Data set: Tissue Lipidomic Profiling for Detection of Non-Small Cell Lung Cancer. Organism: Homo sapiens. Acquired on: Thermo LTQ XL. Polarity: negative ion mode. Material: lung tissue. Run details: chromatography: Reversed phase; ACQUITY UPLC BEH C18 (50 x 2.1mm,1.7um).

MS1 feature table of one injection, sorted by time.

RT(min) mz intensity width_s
15.43 421.227 6.3e4 47
15.45 221.046 4.9e4 48
15.47 144.065 4.8e4 41
15.49 815.526 2.2e5 8
15.49 1067.106 9.3e4 18
15.49 906.566 8.8e4 11
15.49 828.534 6.1e4 13
15.51 896.047 1.7e5 15
15.51 138.969 7.8e4 36
15.51 908.550 6.2e4 12
15.51 987.086 5.4e4 24
15.51 188.941 5.0e4 70
15.53 1117.867 2.5e5 8
15.53 725.494 2.5e5 9
15.53 738.501 8.0e4 11
15.53 143.035 7.9e4 34
15.53 910.063 6.4e4 6
15.53 440.080 6.3e4 49
15.55 145.050 7.4e4 9
15.57 293.176 4.6e5 165
15.57 131.035 7.6e4 15
15.57 229.916 6.7e4 166
15.57 169.086 4.9e4 48
15.59 381.086 1.8e5 39
15.59 1091.851 1.2e5 9
15.59 236.105 1.0e5 115
15.59 183.004 5.4e4 22
15.59 185.082 4.9e4 57
15.63 1105.866 7.8e4 7
15.65 145.051 9.2e4 16
15.65 153.029 5.6e4 17
15.69 667.302 1.6e5 12
15.69 635.296 1.1e5 23
15.69 659.087 1.0e5 9
15.69 307.067 8.2e4 16
15.69 653.285 7.0e4 14
15.71 481.123 5.0e5 20
15.71 723.981 2.5e5 13
15.71 275.994 2.3e5 50
15.71 681.317 1.7e5 28
15.71 517.990 1.5e5 16
15.71 512.990 1.5e5 24
15.71 309.174 8.2e4 37
15.71 1135.877 7.0e4 8
15.71 125.023 5.1e4 28
15.71 126.018 5.0e4 33
15.72 518.989 2.9e5 23
15.72 516.988 2.1e5 36
15.72 515.990 2.0e5 20
15.72 441.034 1.9e5 15
15.72 607.265 1.7e5 27
15.72 453.092 6.9e4 16
15.72 375.022 6.3e4 30
15.74 437.097 2.0e5 16
15.74 423.033 1.4e5 28
15.74 576.100 1.2e5 15
15.74 325.078 1.1e5 33
15.74 514.989 1.1e5 31
15.74 1095.909 1.1e5 8
15.74 1121.924 9.5e4 10
15.74 196.854 8.1e4 29
15.74 311.169 8.1e4 15
15.74 179.856 8.0e4 30
15.74 181.856 6.4e4 43
15.74 481.016 5.5e4 42
15.74 212.845 4.9e4 19
15.76 894.539 2.5e5 9
15.76 208.848 1.6e5 36
15.76 181.080 1.6e5 10
15.76 160.892 1.2e5 15
15.76 905.559 1.0e5 15
15.76 986.080 1.0e5 12
15.76 232.931 9.5e4 39
15.76 438.092 9.4e4 21
15.76 721.240 9.1e4 13
15.76 135.894 8.4e4 29
15.76 265.056 7.7e4 21
15.76 909.560 7.5e4 23
15.76 468.136 6.8e4 48
15.76 112.988 6.2e4 10
15.76 265.073 5.9e4 17
15.76 161.885 5.7e4 15
15.76 220.877 5.6e4 9
15.76 561.201 5.2e4 9
15.76 146.897 5.1e4 7
15.76 416.063 4.9e4 10
15.76 265.036 4.8e4 7
15.78 187.941 4.7e5 69
15.78 373.141 3.4e5 14
15.78 129.018 3.1e5 38
15.78 178.858 2.9e5 45
15.78 723.479 2.7e5 13
15.78 814.519 2.2e5 8
15.78 1119.883 1.9e5 7
15.78 278.093 1.9e5 16
15.78 421.035 1.7e5 23
15.78 547.146 1.5e5 46
15.78 897.557 1.5e5 5
15.78 111.007 1.4e5 37
15.78 207.067 1.4e5 101
